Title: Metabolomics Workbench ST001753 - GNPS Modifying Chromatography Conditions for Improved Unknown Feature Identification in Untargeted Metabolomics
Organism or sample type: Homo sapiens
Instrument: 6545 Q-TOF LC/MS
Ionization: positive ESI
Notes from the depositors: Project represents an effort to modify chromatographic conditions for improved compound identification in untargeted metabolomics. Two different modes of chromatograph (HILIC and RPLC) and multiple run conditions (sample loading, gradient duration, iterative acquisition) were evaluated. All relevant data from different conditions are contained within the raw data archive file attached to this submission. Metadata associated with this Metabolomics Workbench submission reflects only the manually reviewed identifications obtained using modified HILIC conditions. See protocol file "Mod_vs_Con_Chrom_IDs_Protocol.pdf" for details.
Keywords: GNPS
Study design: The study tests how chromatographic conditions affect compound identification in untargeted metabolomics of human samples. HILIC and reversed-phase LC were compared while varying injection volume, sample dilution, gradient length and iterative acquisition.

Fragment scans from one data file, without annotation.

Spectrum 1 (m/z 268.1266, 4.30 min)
250.1245 [10%],
240.0683 [4%],
223.0892 [3%],
222.0978 [9%],
211.0377 [4%],
210.0322 [10%],
187.0296 [5%],
175.9840 [7%],
167.8482 [4%],
164.0539 [4%],
155.0282 [100%],
155.0020 [2%],
153.8916 [5%],
152.0536 [7%],
151.0916 [7%],
149.0262 [3%],
139.0693 [3%],
136.0467 [7%],
132.0433 [4%],
131.0003 [12%],
126.9858 [2%],
120.9735 [3%],
119.0596 [5%],
112.0707 [4%],
110.9955 [5%],
107.0468 [14%],
95.0477 [14%],
83.0499 [5%]

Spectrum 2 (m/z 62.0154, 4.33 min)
59.9898 [19%],
46.0518 [9%],
45.0064 [34%],
44.0384 [6%],
44.0157 [33%],
44.0038 [100%]

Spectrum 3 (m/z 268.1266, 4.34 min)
232.0434 [4%],
222.1406 [2%],
222.0942 [12%],
210.0341 [26%],
204.0499 [3%],
189.0947 [2%],
189.0413 [25%],
180.1325 [9%],
179.0738 [9%],
178.0425 [13%],
175.9856 [8%],
169.1030 [6%],
165.0976 [5%],
163.0711 [3%],
156.0627 [6%],
156.0252 [9%],
155.0284 [100%],
154.0702 [20%],
152.0175 [14%],
137.0292 [9%],
130.0482 [10%],
120.0640 [4%],
110.9607 [2%],
93.0309 [4%],
91.0411 [8%],
84.9498 [11%],
44.0402 [12%]

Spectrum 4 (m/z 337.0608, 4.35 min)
293.1221 [4%],
293.0563 [8%],
279.0415 [62%],
248.0488 [14%],
247.0392 [22%],
235.0513 [11%],
234.0399 [12%],
233.0346 [38%],
232.1026 [6%],
231.0570 [6%],
221.0370 [14%],
219.9898 [14%],
217.0385 [18%],
205.0662 [4%],
204.0076 [100%],
203.0609 [57%],
177.9897 [11%],
175.1052 [4%],
175.0294 [16%],
174.0019 [7%],
160.0196 [23%],
154.0148 [5%],
149.0976 [6%],
147.0129 [14%],
146.0052 [16%],
142.9860 [9%],
138.0365 [12%],
131.9883 [36%],
128.0541 [4%],
116.0551 [6%],
113.0577 [7%],
102.9707 [6%],
102.0431 [9%],
101.1015 [18%],
84.0677 [12%],
72.0683 [30%]

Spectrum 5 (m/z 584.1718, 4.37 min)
526.1337 [3%],
525.2330 [3%],
420.1623 [2%],
419.1665 [2%],
397.0980 [19%],
372.0500 [13%],
315.0611 [3%],
257.0975 [4%],
229.0211 [2%],
211.0389 [7%],
210.1248 [2%],
210.0348 [100%],
166.0702 [3%]

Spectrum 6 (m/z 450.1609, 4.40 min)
441.2195 [3%],
286.0132 [3%],
285.0606 [10%],
154.0266 [3%],
153.0258 [100%],
133.0344 [13%],
115.0253 [7%],
97.0157 [4%],
73.0167 [4%]

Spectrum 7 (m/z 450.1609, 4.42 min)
441.2078 [3%],
393.1166 [2%],
311.1873 [3%],
302.9997 [2%],
285.0600 [16%],
268.0319 [4%],
195.0723 [3%],
167.9806 [3%],
166.0722 [3%],
154.0233 [3%],
153.0260 [100%],
133.0353 [23%],
115.0252 [11%],
85.0149 [5%],
53.0027 [3%]

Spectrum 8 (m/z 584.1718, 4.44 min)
466.2225 [3%],
419.0990 [3%],
419.0740 [3%],
397.0971 [18%],
372.0549 [6%],
356.0866 [2%],
317.0892 [2%],
224.0674 [2%],
219.9908 [4%],
210.0349 [100%],
166.0691 [5%],
120.0681 [3%]

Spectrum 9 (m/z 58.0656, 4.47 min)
55.5621 [3%],
43.0329 [54%],
42.1449 [5%],
42.0250 [100%]

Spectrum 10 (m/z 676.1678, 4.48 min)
559.1061 [2%],
511.1780 [2%],
511.0816 [11%],
418.9669 [3%],
414.0102 [2%],
346.9951 [5%],
345.9937 [100%],
343.9940 [2%],
311.1111 [3%],
302.0037 [15%],
258.0135 [4%],
210.0335 [3%],
174.0357 [2%],
166.0721 [6%],
77.0265 [4%]

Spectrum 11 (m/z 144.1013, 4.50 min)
141.0390 [23%],
126.9512 [17%],
123.8751 [8%],
101.0151 [12%],
99.9512 [9%],
98.0840 [88%],
98.0547 [3%],
98.0129 [53%],
89.0276 [19%],
88.0648 [43%],
88.0256 [22%],
86.0819 [15%],
85.0275 [32%],
84.0703 [99%],
83.9163 [27%],
81.0231 [14%],
70.0543 [13%],
69.0565 [7%],
59.0607 [6%],
58.9330 [48%],
58.0550 [100%],
57.9761 [33%],
57.9230 [30%],
55.9240 [24%],
55.0447 [52%],
51.9300 [44%],
44.0401 [10%]

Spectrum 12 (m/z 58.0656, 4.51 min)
56.0401 [22%],
43.0324 [100%],
42.0257 [95%],
41.0287 [49%]

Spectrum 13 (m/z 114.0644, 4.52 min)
86.0475 [12%],
72.9253 [69%],
70.0548 [8%],
68.0378 [9%],
67.9232 [7%],
56.0393 [57%],
55.0088 [2%],
53.9290 [3%],
46.0198 [5%],
44.0402 [100%],
43.0197 [22%],
43.0079 [5%]

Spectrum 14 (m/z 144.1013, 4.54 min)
130.0490 [6%],
117.0548 [15%],
108.0910 [3%],
108.0695 [26%],
102.0414 [24%],
98.9475 [5%],
98.0837 [100%],
98.0089 [6%],
88.0093 [5%],
87.0879 [16%],
85.0268 [9%],
84.0699 [20%],
83.9166 [30%],
81.0202 [33%],
74.0459 [11%],
73.0510 [13%],
72.1065 [2%],
72.0861 [4%],
72.0691 [31%],
70.0540 [18%],
58.0552 [40%],
56.0382 [20%],
55.9238 [49%],
54.9159 [2%],
45.0233 [13%],
44.0398 [20%],
42.0234 [7%],
41.0287 [25%]

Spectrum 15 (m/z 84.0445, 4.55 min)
82.0512 [5%],
81.9458 [6%],
56.0393 [100%],
55.0438 [22%],
44.0395 [6%],
44.0030 [3%],
43.0316 [8%],
42.0246 [12%],
41.0296 [19%]

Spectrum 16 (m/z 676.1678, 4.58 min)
619.0740 [5%],
578.1301 [4%],
561.2579 [5%],
559.1237 [4%],
549.7790 [3%],
511.0777 [15%],
481.1593 [5%],
442.1523 [2%],
367.0515 [2%],
350.0708 [12%],
345.9948 [100%],
316.0455 [8%],
302.0050 [14%],
291.9520 [7%],
281.1031 [3%],
280.0860 [4%],
279.0797 [9%],
277.9639 [4%],
275.9696 [3%],
253.9912 [4%],
211.0400 [2%],
210.0350 [4%],
197.9821 [3%],
192.0331 [3%],
166.0699 [21%],
162.0381 [2%],
146.0108 [3%],
120.0647 [8%],
104.0390 [4%],
97.0868 [5%]

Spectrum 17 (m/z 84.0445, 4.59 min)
82.0525 [3%],
69.0457 [7%],
67.0435 [12%],
57.0585 [5%],
56.9321 [3%],
56.0395 [100%],
43.0330 [4%],
42.0247 [25%],
41.0299 [10%],
41.0180 [6%]

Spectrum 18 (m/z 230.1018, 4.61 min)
194.0618 [4%],
185.1854 [11%],
184.0825 [100%],
184.0546 [6%],
182.0419 [6%],
172.0308 [11%],
156.0845 [11%],
143.0577 [11%],
142.9308 [5%],
142.0694 [6%],
142.0506 [4%],
138.0985 [10%],
133.0719 [12%],
118.0513 [5%],
116.0566 [7%],
114.9406 [6%],
114.0518 [9%],
112.0739 [8%],
110.0112 [9%],
101.0474 [11%],
100.0975 [6%],
100.0263 [10%],
98.0422 [9%],
97.0176 [6%],
94.0527 [6%],
85.0170 [9%],
84.9988 [7%],
84.9475 [3%],
72.0707 [28%],
69.0592 [6%],
60.0677 [7%],
59.0391 [31%],
57.0222 [10%],
55.0443 [9%],
53.0286 [7%],
45.0243 [8%]

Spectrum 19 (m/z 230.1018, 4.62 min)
188.0639 [4%],
184.0823 [100%],
172.0272 [3%],
169.0656 [6%],
168.0703 [12%],
158.0796 [6%],
152.0560 [8%],
142.0703 [4%],
130.9035 [4%],
130.0355 [7%],
127.0194 [14%],
114.0525 [24%],
112.0980 [5%],
110.0957 [5%],
102.0435 [4%],
101.0470 [13%],
99.0795 [5%],
98.0477 [10%],
89.0314 [5%],
85.0886 [12%],
85.0711 [5%],
85.0145 [8%],
84.9479 [5%],
84.0328 [10%],
73.0533 [10%],
73.0172 [6%],
72.0704 [23%],
69.9381 [3%],
60.0705 [11%],
59.0611 [3%],
58.9835 [12%],
58.0548 [4%],
57.0236 [30%],
55.0439 [38%],
43.0095 [7%],
41.0284 [5%]

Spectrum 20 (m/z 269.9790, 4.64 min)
252.0804 [3%],
251.9743 [5%],
234.1304 [9%],
229.0137 [2%],
226.0709 [10%],
226.0499 [6%],
224.1427 [6%],
213.1118 [4%],
211.1283 [11%],
210.9705 [3%],
191.0059 [5%],
190.0027 [100%],
174.9557 [3%],
155.0658 [7%],
154.0284 [7%],
153.0182 [4%],
148.9763 [4%],
147.0943 [4%],
142.0761 [5%],
141.0559 [10%],
138.0355 [6%],
138.0070 [6%],
134.0836 [14%],
127.8332 [2%],
127.0729 [64%],
123.0025 [8%],
113.0828 [3%],
111.0606 [3%],
102.0427 [4%],
97.9784 [20%],
94.0150 [9%],
84.0680 [2%],
83.0494 [8%],
70.0546 [79%]

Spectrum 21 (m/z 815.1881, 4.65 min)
778.1866 [3%],
735.2099 [7%],
682.4109 [4%],
650.0585 [3%],
650.0064 [4%],
649.0913 [7%],
585.1295 [4%],
585.0499 [5%],
584.1317 [2%],
584.0194 [9%],
571.0671 [11%],
570.1213 [2%],
529.9705 [5%],
506.2378 [6%],
498.9483 [9%],
480.9738 [2%],
474.0357 [2%],
465.2260 [4%],
420.1262 [5%],
420.0790 [20%],
419.0732 [100%],
353.0067 [4%],
341.9975 [13%],
340.1195 [3%],
339.1138 [10%],
315.0691 [9%],
291.9449 [2%],
275.9751 [10%],
254.9872 [7%],
254.2914 [6%],
253.9957 [41%],
247.1086 [7%],
221.0656 [6%],
188.0529 [58%],
174.0328 [8%],
166.0653 [10%]

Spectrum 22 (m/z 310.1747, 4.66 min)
294.0768 [7%],
277.8994 [6%],
269.9635 [6%],
252.0721 [6%],
250.9951 [6%],
241.0994 [5%],
226.0702 [4%],
219.9865 [8%],
213.1089 [100%],
195.1008 [4%],
190.0036 [7%],
182.0648 [11%],
167.1008 [5%],
165.0413 [40%],
149.0889 [6%],
148.9995 [4%],
140.0699 [4%],
136.0618 [32%],
131.0754 [4%],
130.0358 [21%],
126.0421 [22%],
123.0288 [5%],
116.0582 [15%],
114.0388 [4%],
102.0425 [5%],
100.0604 [4%],
98.0474 [10%],
85.0918 [9%],
85.0153 [5%],
84.0320 [11%],
73.0533 [7%],
71.0743 [4%],
70.0540 [53%],
68.0375 [5%],
60.0326 [6%],
57.0237 [4%]

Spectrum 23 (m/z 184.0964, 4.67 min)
180.0602 [7%],
156.0861 [8%],
156.0322 [16%],
142.8853 [11%],
138.1159 [27%],
138.0793 [26%],
138.0619 [13%],
128.1304 [9%],
110.0835 [58%],
110.0563 [26%],
108.0666 [3%],
98.0392 [11%],
96.0690 [8%],
85.0170 [18%],
84.9740 [5%],
84.9482 [100%],
84.0332 [48%],
83.9414 [12%],
83.0255 [15%],
78.0218 [14%],
72.0692 [38%],
70.0546 [13%],
69.0611 [6%],
68.0387 [12%],
56.9560 [8%],
55.0822 [2%],
55.0459 [99%],
44.0405 [3%],
43.0449 [28%],
43.0081 [5%],
40.9607 [7%]

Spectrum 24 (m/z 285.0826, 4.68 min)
282.1367 [10%],
243.1296 [9%],
227.1030 [9%],
224.0649 [9%],
221.9675 [37%],
215.1273 [40%],
214.1128 [9%],
210.0614 [7%],
205.9752 [27%],
195.0331 [9%],
193.9749 [7%],
181.0914 [15%],
177.9791 [14%],
168.0628 [15%],
167.0756 [13%],
161.9529 [11%],
153.0283 [100%],
146.9380 [13%],
142.0887 [14%],
140.0033 [15%],
136.0024 [26%],
135.0867 [10%],
133.0388 [23%],
123.1057 [20%],
122.0609 [12%],
121.9795 [10%],
114.0885 [14%],
110.0573 [22%],
88.0285 [13%],
84.0696 [60%],
81.0582 [15%],
71.0574 [12%],
70.0547 [48%],
57.0614 [7%],
43.0461 [19%],
41.0292 [13%]

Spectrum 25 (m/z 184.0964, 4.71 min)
156.8794 [16%],
142.8456 [5%],
140.0616 [16%],
138.1215 [17%],
138.0870 [14%],
138.0151 [22%],
129.0585 [5%],
128.0613 [2%],
125.0020 [3%],
124.0383 [3%],
123.0685 [8%],
114.9740 [4%],
112.1045 [18%],
111.9999 [19%],
111.0348 [10%],
110.0904 [7%],
105.0607 [16%],
101.0525 [6%],
100.0673 [5%],
96.0719 [19%],
86.0893 [7%],
85.0208 [11%],
84.9542 [100%],
82.9763 [13%],
82.0587 [7%],
79.0116 [20%],
72.0752 [26%],
70.0593 [21%],
55.0497 [64%],
55.0354 [10%],
45.0435 [4%],
45.0292 [23%]

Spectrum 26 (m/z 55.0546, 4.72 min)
40.0173 [100%]

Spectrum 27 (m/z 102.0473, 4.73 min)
87.0169 [8%],
84.0613 [3%],
77.0325 [70%],
76.0248 [100%],
74.0094 [21%],
73.9314 [7%],
67.0502 [3%],
63.0187 [9%],
60.9809 [27%],
60.9444 [11%],
59.0710 [12%],
59.0300 [3%],
58.0597 [13%],
58.0507 [10%],
57.9301 [4%],
57.0658 [3%],
57.0543 [6%],
56.9361 [7%],
56.0449 [48%],
52.0261 [38%],
51.0175 [2%],
50.0109 [39%],
46.0126 [14%],
45.0288 [2%],
45.0125 [4%],
44.0087 [9%],
43.9788 [8%],
43.0130 [10%],
41.0346 [9%]

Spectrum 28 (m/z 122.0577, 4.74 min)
107.0697 [25%],
106.0597 [3%],
105.0575 [100%],
104.0556 [17%],
103.0439 [3%],
95.0717 [3%],
95.0436 [7%],
94.0692 [3%],
93.0595 [7%],
92.0477 [6%],
90.0441 [3%],
79.0433 [33%],
78.0396 [49%],
77.0348 [14%],
76.0191 [4%],
68.0342 [5%],
67.0257 [6%],
66.0394 [7%],
61.9872 [2%],
51.0206 [5%],
43.0151 [3%],
42.0305 [2%]

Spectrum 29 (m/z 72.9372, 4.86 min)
72.9370 [90%],
58.0602 [5%],
57.4688 [3%],
57.0899 [6%],
57.0576 [100%],
57.0319 [3%],
56.9652 [14%],
56.2747 [2%],
56.0498 [57%],
55.9562 [14%],
55.9343 [56%],
55.0545 [69%],
45.0530 [7%],
45.0339 [10%],
44.9894 [7%],
44.9803 [21%],
44.0497 [17%],
43.0362 [11%],
43.0188 [18%],
42.0344 [75%],
41.0269 [14%]

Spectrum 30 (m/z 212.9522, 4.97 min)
181.0662 [2%],
178.9756 [3%],
169.0853 [3%],
167.0257 [2%],
165.1009 [5%],
148.9902 [85%],
147.9804 [7%],
139.0052 [7%],
134.0447 [2%],
132.9955 [100%],
127.1210 [3%],
125.0709 [4%],
125.0147 [4%],
123.0905 [5%],
119.9182 [2%],
118.9789 [5%],
111.0270 [5%],
109.0771 [3%],
98.0235 [4%],
95.0714 [3%],
84.0802 [4%],
82.0651 [3%],
74.0681 [3%],
72.9364 [9%],
70.0667 [10%],
56.9655 [17%]

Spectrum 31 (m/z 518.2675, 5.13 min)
518.2693 [100%],
500.2493 [15%],
462.0241 [35%],
438.2121 [28%],
436.2917 [9%],
436.2516 [20%],
415.2240 [13%],
415.0357 [16%],
401.0446 [30%],
383.0873 [21%],
344.1209 [7%],
330.9579 [29%],
326.8991 [26%],
322.9220 [26%],
309.0438 [20%],
307.0524 [21%],
302.1440 [21%],
300.1581 [13%],
299.9482 [13%],
297.0698 [18%],
281.0446 [22%],
280.2647 [7%],
273.0407 [7%],
270.9457 [23%],
263.9897 [18%],
260.0886 [27%],
259.1115 [14%],
254.0051 [17%],
246.9418 [15%],
243.1091 [17%],
233.1409 [18%],
227.1108 [18%],
195.1141 [17%],
155.0790 [15%],
147.0672 [6%],
97.0295 [23%]

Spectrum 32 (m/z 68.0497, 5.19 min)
68.0494 [76%],
51.9407 [13%],
41.0667 [2%],
41.0391 [100%]

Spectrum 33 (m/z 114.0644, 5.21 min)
114.0658 [7%],
100.9414 [4%],
99.0419 [5%],
72.9373 [100%],
72.0816 [2%],
70.0665 [4%],
68.0494 [2%],
67.9815 [5%],
67.9347 [6%],
59.0144 [3%],
58.0290 [6%],
56.0502 [14%],
44.0503 [29%],
44.0222 [3%],
44.0129 [2%],
43.0179 [3%]

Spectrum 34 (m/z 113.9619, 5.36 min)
72.9378 [100%],
69.9958 [3%],
68.9814 [2%],
67.9350 [3%],
59.0136 [4%],
58.0304 [3%],
57.9354 [2%],
56.0501 [11%],
55.9344 [5%],
44.0507 [25%],
44.0142 [7%],
43.0544 [2%],
43.0188 [2%],
42.0343 [2%],
41.0402 [2%]

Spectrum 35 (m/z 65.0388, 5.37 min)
65.0394 [26%],
49.9819 [100%]

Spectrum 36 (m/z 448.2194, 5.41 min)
448.2171 [100%],
413.0107 [3%],
397.8310 [3%],
358.9567 [7%],
331.0382 [10%],
330.9904 [4%],
312.1098 [6%],
301.1258 [5%],
286.1470 [3%],
285.1034 [11%],
284.0130 [3%],
278.8120 [3%],
277.1421 [7%],
274.1163 [64%],
273.1240 [9%],
273.0979 [4%],
257.9429 [4%],
255.9804 [5%],
254.0924 [5%],
246.1349 [5%],
231.9951 [4%],
228.1245 [3%],
213.0902 [4%],
212.0806 [5%],
200.0466 [4%],
197.1306 [10%],
152.0544 [7%],
147.1115 [76%],
133.0588 [6%],
131.0860 [9%],
130.0846 [37%],
129.1022 [15%],
121.0832 [8%],
120.0782 [4%],
111.0754 [3%],
84.0797 [14%]

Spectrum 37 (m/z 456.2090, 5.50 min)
456.2083 [60%],
447.7411 [10%],
438.1883 [10%],
399.1746 [20%],
374.1743 [18%],
370.2289 [11%],
356.9299 [11%],
355.2166 [10%],
341.1446 [55%],
336.9419 [14%],
325.0295 [25%],
323.8721 [16%],
317.8913 [14%],
296.8485 [8%],
290.1553 [9%],
286.1383 [88%],
266.1347 [32%],
266.1102 [9%],
251.1021 [9%],
245.0829 [18%],
239.0594 [9%],
238.1152 [11%],
238.0296 [16%],
215.1350 [10%],
211.1054 [10%],
209.0917 [7%],
204.0279 [29%],
173.1274 [16%],
172.0768 [34%],
171.0748 [100%],
143.0815 [66%],
125.0028 [11%],
116.0692 [65%],
110.0657 [9%],
84.0450 [18%],
58.0662 [16%]

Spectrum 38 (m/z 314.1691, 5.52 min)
297.0641 [3%],
296.9772 [4%],
269.1079 [3%],
268.1364 [7%],
254.8648 [4%],
237.1230 [4%],
228.0051 [6%],
225.1250 [4%],
217.1157 [4%],
206.1237 [4%],
205.0877 [7%],
190.0476 [5%],
183.1475 [5%],
183.1301 [5%],
182.1285 [100%],
182.0424 [12%],
168.0295 [6%],
164.8727 [5%],
156.0389 [4%],
154.0730 [6%],
138.0875 [4%],
138.0562 [9%],
131.0706 [4%],
120.0786 [7%],
116.0180 [4%],
112.1118 [6%],
112.0880 [8%],
110.0226 [5%],
109.0989 [4%],
95.0612 [15%],
85.0655 [3%],
85.0276 [5%],
84.0813 [5%],
70.0667 [12%],
60.0460 [5%],
46.0288 [5%]

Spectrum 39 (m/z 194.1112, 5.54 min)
179.0803 [4%],
176.1047 [8%],
165.0771 [6%],
152.9769 [4%],
151.0946 [5%],
150.0509 [5%],
149.1168 [2%],
149.0464 [47%],
135.0434 [16%],
134.8943 [5%],
126.0642 [6%],
124.0523 [100%],
122.0955 [2%],
120.0828 [3%],
116.9419 [3%],
108.0417 [2%],
107.0213 [2%],
103.0553 [4%],
94.0388 [3%],
84.0835 [7%],
81.0351 [6%],
71.0610 [4%],
67.0294 [2%],
58.0654 [4%],
55.9333 [2%],
55.0297 [7%],
42.0354 [4%]

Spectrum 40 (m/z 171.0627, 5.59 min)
152.0606 [5%],
141.0107 [32%],
128.0604 [43%],
115.0506 [36%],
108.0790 [25%],
101.0177 [56%],
97.9363 [15%],
97.0650 [27%],
96.9963 [38%],
96.9373 [38%],
94.9730 [28%],
91.0558 [35%],
84.9594 [29%],
84.1068 [6%],
84.0821 [100%],
83.0061 [8%],
81.9877 [4%],
81.9614 [63%],
81.0687 [39%],
79.0532 [63%],
70.0639 [65%],
68.0510 [81%],
44.0511 [54%],
42.0585 [7%],
42.0349 [96%],
41.0404 [31%]
